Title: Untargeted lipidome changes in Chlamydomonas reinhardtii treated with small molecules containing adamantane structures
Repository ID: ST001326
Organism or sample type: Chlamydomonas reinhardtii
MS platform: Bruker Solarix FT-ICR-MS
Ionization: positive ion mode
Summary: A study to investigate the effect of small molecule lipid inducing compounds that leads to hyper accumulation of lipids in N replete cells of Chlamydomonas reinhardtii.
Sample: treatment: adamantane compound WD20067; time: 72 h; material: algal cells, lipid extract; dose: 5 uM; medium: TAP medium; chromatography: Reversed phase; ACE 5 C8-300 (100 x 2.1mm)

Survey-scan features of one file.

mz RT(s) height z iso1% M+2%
601.393 1083 9.8e6 - - -
924.376 1238 1.3e7 1 53 -
925.538 1238 9.9e6 - - -
1506.830 1256 1.3e8 1 91 46
762.387 1256 9.1e7 - - -
1511.790 1256 9.8e6 1 105 58
926.392 1257 2.3e7 1 56 18
926.558 1258 6.3e7 1 53 17
463.246 1258 1.2e7 2 57 -
1670.983 1258 2.5e7 1 96 51
1670.679 1258 1.1e7 - - -
926.462 1259 3.4e7 1 53 18
803.500 1259 1.6e7 1 46 -
1511.881 1259 1.3e7 1 96 50
1506.939 1260 2.8e8 1 99 56
763.389 1260 5.3e7 - - -
753.596 1260 1.0e7 2 98 -
763.504 1260 1.3e8 1 30 -
1670.872 1260 1.7e7 1 101 60
583.428 1260 1.1e7 - - -
754.469 1260 1.0e7 1 35 17
1671.680 1260 9.9e6 - - -
382.229 1261 1.1e7 - - -
803.527 1262 1.2e7 1 48 -
762.598 1262 1.6e7 - - -
190.623 1263 1.0e7 - - -
583.414 1264 1.8e7 1 40 -
753.992 1264 1.1e7 - - -
762.499 1264 2.9e8 - - -
381.270 1264 4.7e7 - - -
254.173 1265 4.3e7 - - -
763.339 1265 3.9e7 1 29 -
190.631 1265 1.6e7 - - -
254.177 1266 5.0e7 - - -
753.491 1266 1.2e7 - - -
1506.497 1267 6.5e7 1 99 -
254.183 1267 3.0e7 - - -
381.280 1267 2.9e7 - - -
2251.189 1267 2.4e7 1 173 -
1506.791 1268 1.7e8 1 87 -
2252.662 1268 1.4e7 2 239 -
762.448 1268 1.2e9 - - -
763.440 1268 2.3e8 1 23 -
381.244 1268 1.6e8 1 6 -
1506.677 1268 1.4e8 1 99 49
1506.287 1268 4.8e7 1 77 -
753.382 1268 4.0e7 2 88 -
753.461 1268 2.2e7 2 72 -
1508.231 1268 1.2e7 1 44 17
753.327 1268 1.1e7 2 73 -
753.429 1269 2.3e7 2 92 -
1509.946 1270 5.9e7 - - -
762.338 1270 1.2e8 - - -
381.742 1270 4.2e7 1 4 -
1508.498 1270 3.3e7 1 37 -
2254.188 1270 1.5e7 1 38 -
190.635 1270 1.4e7 - - -
381.213 1270 1.3e7 - - -
254.155 1270 1.3e7 - - -
254.167 1271 2.7e7 3 43 -
190.626 1271 2.1e7 - - -
254.160 1271 1.8e7 - - -
254.189 1271 1.5e7 - - -
762.387 1272 9.6e7 - - -
381.228 1272 8.5e7 2 53 -
190.623 1272 1.1e7 - - -
803.453 1272 1.3e7 1 50 -
762.571 1274 1.1e7 - - -
254.176 1275 1.6e7 - - -
762.277 1275 9.4e6 - - -
1506.828 1276 1.1e8 - - -
1509.846 1277 2.8e7 - - -
763.476 1278 7.0e7 - - -
926.555 1283 1.4e7 1 56 -
926.520 1283 1.1e7 1 62 -
798.536 1285 9.6e6 - - -
766.472 1287 1.0e7 - - -
1510.703 1288 1.0e7 1 88 47
1510.948 1288 4.2e7 1 85 40
765.511 1288 3.0e7 - - -
765.442 1288 1.9e7 1 32 -
1510.514 1288 1.5e7 1 89 -
766.504 1289 9.3e6 - - -
928.570 1303 1.0e8 1 54 17
929.517 1303 5.4e7 1 31 -
928.407 1303 4.5e7 1 53 17
464.254 1303 2.0e7 2 50 -
464.273 1304 1.1e7 2 50 -
1675.014 1306 3.1e7 1 96 50
1674.897 1306 2.2e7 1 99 60
1674.465 1306 9.8e6 1 102 55
1510.859 1307 1.3e8 1 90 49
755.481 1307 9.4e6 2 88 -
764.402 1308 9.2e7 - - -
765.492 1308 7.3e7 1 29 -
764.348 1308 1.9e7 - - -
954.486 1308 1.5e7 1 62 24
1515.911 1308 9.8e6 - - -
585.426 1308 1.0e7 1 45 13
585.441 1309 1.2e7 1 40 -
254.831 1309 9.7e6 3 51 -
954.411 1309 9.3e6 1 60 20
764.514 1310 1.8e8 1 49 14
382.236 1310 6.5e7 2 50 -
765.404 1310 4.9e7 - - -
954.586 1310 2.9e7 1 55 19
764.486 1310 2.5e8 - - -
765.451 1310 9.2e7 1 28 6
1510.519 1310 4.6e7 1 93 49
382.253 1310 4.2e7 1 5 -
1510.719 1310 3.9e7 1 101 51
764.364 1310 3.2e7 1 42 13
382.263 1310 1.7e7 - - -
755.394 1310 1.6e7 2 86 -
382.749 1310 1.6e7 2 26 -
1512.117 1310 1.5e7 - - -
254.847 1310 1.5e7 - - -
382.269 1310 1.4e7 - - -
254.842 1310 1.2e7 3 30 -
1510.959 1311 1.9e8 1 95 50
1928.016 1314 9.9e6 - - -
1513.874 1314 2.3e7 1 32 -
764.345 1314 1.5e7 - - -
764.316 1314 9.4e6 - - -
1580.942 1317 1.2e7 1 94 58
834.516 1318 2.1e7 1 50 -
834.437 1318 1.7e7 1 49 16
834.467 1319 1.9e7 1 51 20
834.384 1319 1.5e7 1 47 14
383.242 1330 1.4e7 2 39 -
766.486 1330 3.7e7 1 48 14
766.415 1330 2.9e7 1 45 13
1514.906 1330 1.2e7 1 96 51
792.516 1340 1.6e7 - - -
465.286 1343 9.5e6 1 15 -
930.492 1347 7.7e7 1 53 17
930.422 1347 6.1e7 1 53 17
465.262 1347 3.0e7 2 51 -
930.362 1347 9.7e6 1 57 21
1843.081 1347 9.5e6 1 107 69
465.294 1348 1.1e7 2 40 -
930.583 1348 1.2e8 1 53 17
465.280 1348 1.4e7 2 49 -
1679.035 1349 1.2e7 1 105 59
910.480 1350 1.3e7 - - -
910.420 1350 9.3e6 1 58 17
956.600 1350 2.7e7 1 60 19
903.539 1350 2.1e7 1 60 18
910.504 1350 1.5e7 1 54 19
956.426 1351 1.1e7 1 58 19
903.447 1351 9.5e6 1 68 19
956.502 1352 1.5e7 1 62 23
903.500 1352 1.3e7 1 61 -
792.521 1352 2.7e7 - - -
836.529 1354 1.1e7 1 50 19
1194.768 1355 1.2e7 1 77 -
766.530 1357 9.0e7 1 47 -
792.517 1357 9.8e6 - - -
383.260 1357 9.3e6 2 37 -
766.416 1357 4.7e7 1 45 -
1514.985 1357 3.2e7 1 91 50
383.242 1357 2.5e7 2 39 -
1655.942 1357 1.6e7 1 123 -
766.506 1358 9.4e7 1 41 12
726.511 1359 2.6e7 1 49 13
726.484 1363 1.3e7 1 53 14
939.518 1369 1.7e7 1 72 35
907.403 1370 6.0e7 - - -
453.718 1370 2.5e7 2 68 -
453.735 1370 1.0e7 2 64 -
1657.950 1371 1.6e7 1 110 87
1816.941 1371 1.0e7 1 52 22
768.430 1371 2.9e7 1 46 13
1814.941 1371 1.5e7 - - -
384.250 1371 1.3e7 2 42 -
1519.012 1371 1.2e7 1 97 48
939.425 1371 1.0e7 1 74 38
768.544 1372 5.8e7 1 50 13
768.501 1372 4.8e7 1 46 12
1815.942 1373 1.5e7 - - -
1813.938 1373 9.9e6 - - -
1651.920 1374 1.0e7 1 121 82
908.406 1375 4.3e7 - - -
907.496 1376 1.1e8 1 71 -
907.339 1377 5.3e7 1 75 37
909.407 1377 2.2e7 - - -
907.461 1377 1.1e8 1 61 -
453.749 1377 1.1e7 2 57 -
1718.969 1381 1.5e7 1 118 82
1606.988 1385 1.0e7 1 90 57
812.536 1385 7.9e7 - - -
812.408 1385 4.4e7 1 44 12
1642.041 1385 1.6e7 1 57 -
812.507 1386 8.1e7 - - -
406.243 1386 2.0e7 2 38 -
813.539 1387 3.9e7 1 30 -
1641.038 1387 1.4e7 - - -
1727.061 1387 9.5e6 1 95 60
932.508 1388 7.4e7 1 54 18
466.288 1388 1.4e7 2 44 -
932.437 1389 5.0e7 1 54 17
932.601 1389 1.2e8 1 55 17
932.563 1389 8.6e7 1 45 -
466.270 1389 2.5e7 2 48 -
748.554 1391 1.6e7 1 50 -
838.547 1393 3.5e7 1 45 15
838.467 1393 1.2e7 1 53 -
958.615 1393 2.6e7 1 57 18
838.500 1393 1.7e7 - - -
958.518 1393 1.5e7 1 55 21
838.413 1393 1.5e7 1 49 14
903.538 1393 1.2e7 1 62 -
958.440 1393 1.0e7 1 56 19
750.570 1394 1.4e7 1 50 13
958.569 1395 1.3e7 - - -
768.519 1396 1.3e7 1 46 -
776.584 1397 1.4e7 1 52 14
750.542 1397 9.9e6 - - -
776.530 1398 1.0e7 - - -
776.557 1399 1.2e7 1 47 21
728.486 1408 1.2e7 1 58 16
728.529 1409 3.0e7 1 46 12
754.435 1409 2.9e7 1 50 14
377.251 1409 1.4e7 2 49 -
771.448 1409 1.2e7 - - -
1692.039 1410 1.6e7 - - -
577.494 1410 1.3e7 1 40 -
385.257 1410 1.2e7 2 45 -
854.521 1411 2.9e7 - - -
854.412 1411 2.0e7 1 48 14
1690.917 1411 9.9e6 1 81 46
754.481 1411 2.5e7 1 50 -
770.445 1411 2.5e7 - - -
754.519 1412 5.8e7 1 49 15
770.494 1412 2.8e7 1 50 14
1607.029 1412 1.8e7 1 98 53
577.509 1412 1.6e7 1 40 9
770.560 1413 6.0e7 1 49 14
770.534 1413 4.8e7 1 50 15
854.475 1413 3.0e7 1 47 -
1691.036 1413 1.6e7 - - -
855.524 1413 1.5e7 - - -
1600.998 1414 2.3e7 1 82 46
754.546 1415 8.8e7 1 48 13
854.553 1415 5.8e7 1 45 13
871.403 1415 1.7e7 1 60 19
837.528 1415 1.6e7 1 48 14
1645.999 1415 2.2e7 - - -
1647.006 1416 6.4e7 1 102 69
871.470 1416 2.9e7 1 59 21
764.528 1416 2.0e7 1 45 -
575.494 1416 9.8e6 1 41 -
871.550 1417 6.2e7 1 59 19
764.501 1417 1.5e7 1 49 -
1639.968 1417 4.3e7 1 116 -
1729.996 1419 1.9e7 1 112 79
1087.533 1419 1.0e7 - - -
934.622 1423 1.0e8 1 50 16
934.526 1424 7.5e7 1 52 17
934.587 1425 6.3e7 - - -
467.296 1425 1.4e7 2 48 -
893.519 1425 1.8e8 1 72 33
934.452 1425 4.7e7 1 56 18
467.277 1425 2.3e7 2 58 -
892.513 1425 1.2e7 - - -
1810.912 1426 1.1e7 - - -
935.591 1427 3.7e7 - - -
1811.075 1427 1.0e7 - - -
885.530 1429 2.9e7 1 58 22
1615.965 1429 1.2e7 1 113 78
885.497 1431 1.0e7 - - -
871.518 1431 9.7e6 1 61 -
885.442 1432 1.6e7 1 61 18
1641.985 1433 4.3e7 1 123 84
885.377 1433 9.6e6 1 58 19
1777.981 1433 1.4e7 1 128 92
766.544 1433 1.1e7 1 47 12
885.483 1434 9.4e6 - - -
1785.975 1439 5.0e7 1 149 -
1785.669 1440 1.5e7 1 129 -
446.759 1440 1.4e7 2 56 -
1785.359 1440 1.3e7 1 143 -
1788.674 1440 1.2e7 - - -
893.484 1441 1.4e8 1 59 26
893.432 1441 1.2e8 1 62 30
893.366 1441 7.9e7 1 68 34
446.730 1441 4.3e7 2 64 -
446.747 1441 2.3e7 2 59 -
1554.905 1445 4.5e7 - - -
1555.443 1447 2.0e7 1 103 69
663.409 1448 1.4e7 1 48 15
1787.637 1448 1.1e7 1 65 -
663.424 1449 1.4e7 - - -
1555.910 1449 1.3e8 1 113 78
1648.015 1450 5.0e7 - - -
1649.019 1451 8.2e7 1 84 49
772.578 1451 5.9e7 1 46 13
663.441 1451 2.9e7 1 46 12
748.527 1451 1.2e7 1 53 18
1623.011 1451 1.2e7 1 121 88
1640.993 1451 1.0e7 - - -
680.466 1451 1.0e7 1 52 11
772.551 1451 6.5e7 1 44 13
1527.080 1451 2.5e7 1 100 48
772.510 1452 3.4e7 1 45 13
772.460 1452 2.7e7 1 48 12
1648.777 1452 1.4e7 1 94 -
386.265 1452 1.3e7 2 47 -
869.536 1454 1.6e7 1 55 -
1632.975 1454 1.3e7 1 119 89
730.546 1455 3.1e7 1 46 13
740.509 1455 2.5e7 1 46 -
730.526 1457 1.6e7 1 47 13
757.566 1458 5.8e7 - - -
740.487 1458 2.4e7 1 42 13
1479.973 1458 1.2e7 1 90 41
740.449 1458 1.2e7 1 48 13
936.639 1459 2.4e8 - - -
1659.071 1461 3.1e7 1 100 52
757.547 1463 9.6e7 - - -
468.327 1463 1.6e7 1 17 -
234.162 1463 9.5e6 - - -
814.607 1463 1.7e7 1 59 18
312.215 1463 1.2e7 3 33 -
312.229 1463 1.1e7 - - -
936.468 1464 9.8e7 1 59 17
468.287 1464 8.8e7 2 55 -
756.450 1464 6.3e7 - - -
468.356 1464 1.5e7 - - -
936.550 1465 3.1e8 1 41 11
468.307 1465 5.3e7 2 42 -
378.306 1465 1.9e7 2 26 -
937.639 1465 1.5e8 1 35 7
936.395 1465 4.6e7 - - -
1855.192 1465 3.2e7 1 118 65
758.553 1465 2.6e7 - - -
312.203 1465 1.5e7 3 53 -
234.156 1465 9.8e6 - - -
756.542 1466 3.5e8 - - -
936.608 1467 3.9e8 - - -
871.550 1467 1.3e8 1 58 -
757.452 1467 3.6e7 1 26 5
937.393 1467 2.8e7 1 28 -
468.822 1468 1.1e7 - - -
468.266 1468 1.1e7 2 53 -
814.542 1469 1.4e7 1 58 18
757.568 1469 9.7e7 1 28 -
378.760 1469 3.6e7 1 4 -
814.619 1469 1.2e7 - - -
758.546 1470 2.1e7 1 19 6
378.299 1470 2.1e7 - - -
756.509 1471 4.7e8 1 31 8
378.274 1471 8.3e7 2 28 -
757.400 1471 3.6e7 1 28 5
252.187 1471 1.9e7 3 41 -
252.194 1471 1.4e7 3 25 -
1512.076 1471 1.1e7 1 109 55
252.203 1471 1.1e7 - - -
756.564 1471 1.8e8 - - -
189.141 1472 1.2e7 - - -
378.259 1473 6.7e7 - - -
756.399 1473 5.8e7 - - -
378.246 1473 1.2e7 2 59 -
189.138 1473 9.4e6 - - -
740.487 1473 1.2e7 - - -
814.590 1473 1.1e7 - - -
435.730 1473 1.1e7 - - -
705.483 1474 1.1e7 1 28 -
217.885 1475 9.5e6 - - -
704.515 1476 2.2e7 1 49 11
1627.062 1476 1.0e7 - - -
871.679 1476 1.0e7 - - -
704.480 1478 2.5e7 - - -
872.533 1479 2.1e8 1 33 8
435.740 1479 1.0e7 - - -
1742.942 1479 7.3e7 1 62 24
436.249 1479 6.4e7 - - -
704.534 1479 5.0e7 1 45 12
290.526 1479 1.9e7 - - -
435.833 1479 1.2e7 - - -
774.530 1479 9.7e6 1 56 16
730.549 1480 1.5e7 - - -
290.518 1481 1.8e7 - - -
1628.065 1481 1.7e7 1 79 42
217.891 1481 1.5e7 - - -
435.749 1481 7.8e7 - - -
756.535 1481 5.9e7 1 49 -
1743.687 1481 2.6e7 - - -
435.826 1481 1.7e7 - - -
774.595 1481 1.4e7 1 45 13
1533.941 1483 1.4e7 1 106 61
217.897 1483 9.3e6 - - -
1742.890 1483 8.8e7 - - -
1742.468 1487 4.4e7 1 67 28
435.799 1488 6.9e7 - - -
871.503 1489 1.3e9 - - -
1741.727 1489 6.3e7 1 128 83
290.541 1489 3.6e7 - - -
1744.762 1489 2.2e7 - - -
1743.272 1489 1.5e7 - - -
